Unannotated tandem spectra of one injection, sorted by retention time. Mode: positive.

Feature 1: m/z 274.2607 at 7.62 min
strong (>30%): 274.2607
medium (5-30%): 88.0475 191.0668 230.1245 254.2345 256.2494
weak (<5%): 70.0343 89.0544 106.0581 115.0309 133.9962 145.0460 205.0797 217.0789 233.1177

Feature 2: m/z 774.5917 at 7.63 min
strong (>30%): 774.5880
medium (5-30%): 176.0885 236.1344 498.3752 512.3559 758.5969 759.5999
weak (<5%): 200.1096 237.0944 365.0958 480.3602 481.3702 494.3427 499.3845 513.3534 601.5150 687.4818 771.5120 771.5822 771.6122 772.5870 772.6284

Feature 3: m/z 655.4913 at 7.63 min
strong (>30%): 655.4929
medium (5-30%): 123.0148 145.0381 176.0889 184.8692 194.1013 207.0755 267.1067 308.2433 309.3210 317.1936 326.2500 327.3207 365.1004 373.2268 375.2410 376.2437 379.1672 652.4098 653.2916 653.3643 653.4646

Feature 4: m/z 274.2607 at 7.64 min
strong (>30%): 274.2599
medium (5-30%): 88.0462 106.0598 230.1218 254.2321 256.2494
weak (<5%): 117.0419 141.0469 155.0614 191.0640 203.0631 230.2315 257.2549

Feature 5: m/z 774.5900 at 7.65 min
strong (>30%): 774.5906
medium (5-30%): 480.3600 494.3442 498.3755 499.3847 512.3557 758.5948 759.6053 771.6441
weak (<5%): 123.0154 147.0211 176.0847 194.0954 236.1337 365.0963 437.1877 496.3544 513.3532 687.4918 771.4868 771.5576 772.6122

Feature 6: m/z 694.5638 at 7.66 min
strong (>30%): 340.2745
medium (5-30%): 148.0751 158.0599 176.0879 194.0852 294.2641 337.2661 341.2802 364.2765 365.0986 432.3246 456.3297 575.5035 597.4822 691.5126 694.5727
weak (<5%): 295.2662 296.2848 338.2672 365.2707 598.4880 692.4737

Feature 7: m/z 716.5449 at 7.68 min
strong (>30%): 716.5471
medium (5-30%): 263.2274 365.0964 432.2972 478.3113 497.2796 599.5073 600.5136 601.5134 621.4859 713.6131
weak (<5%): 121.0795 135.0959 176.0843 194.1005 362.2554 423.2782 575.5132 576.5092 597.4896 714.4435 714.4921

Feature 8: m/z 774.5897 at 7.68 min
strong (>30%): 774.5900
medium (5-30%): 176.0870 498.3759 512.3565 758.5988 759.6007
weak (<5%): 144.0796 177.0679 236.1317 365.1011 439.2093 463.2764 480.3590 494.3457 496.3575 499.3744 513.3684 687.4926 771.5530 771.6227 771.6841 772.6807

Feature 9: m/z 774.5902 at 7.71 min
strong (>30%): 774.5921
medium (5-30%): 144.0780 236.1329 365.0946 494.3477 498.3734 512.3572 758.5929 759.5911 771.5574 771.6163
weak (<5%): 80.9164 176.0854 194.0967 239.0745 480.3691 499.3739 500.3887 513.3676 687.4974 760.5953 772.6093

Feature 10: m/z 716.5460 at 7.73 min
strong (>30%): 716.5458
medium (5-30%): 478.3075 599.5022 621.4918
weak (<5%): 120.9425 194.0863 237.0997 258.1131 263.2224 365.0958 432.3015 433.2833 434.2869 439.2191 479.3168 575.5092 600.4911 713.6092 714.3580 714.4141 714.5249 714.6097

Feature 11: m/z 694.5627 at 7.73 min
strong (>30%): 340.2746
medium (5-30%): 158.0588 176.0725 194.0841 294.2664 337.2628 341.2781 364.2758 432.3258 456.3306 575.5018 597.4794 676.5472 691.4815 694.5629
weak (<5%): 123.0195 148.0728 365.0944 498.3727 599.5004 677.5541 691.4213

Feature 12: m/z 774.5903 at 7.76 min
strong (>30%): 774.5919
medium (5-30%): 176.0871 184.9605 195.0780 365.0961 480.3669 498.3757 499.3779 512.3569 758.6044 759.5931 771.5446 772.5454 772.5875
weak (<5%): 133.9931 161.1107 194.0973 236.1361 481.3777 513.3541 687.4915 688.4978

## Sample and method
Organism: Cortinarius anomalovelatus
Acquired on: impact HD
Sample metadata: material: mushroom fruiting body tissue; setting: wild collected, mushroom festival, rural; extract: methanol
Study: Mount Pisgah Mushrooms 2019 Samples
Keywords: Mushrooms, Mount Pisgah
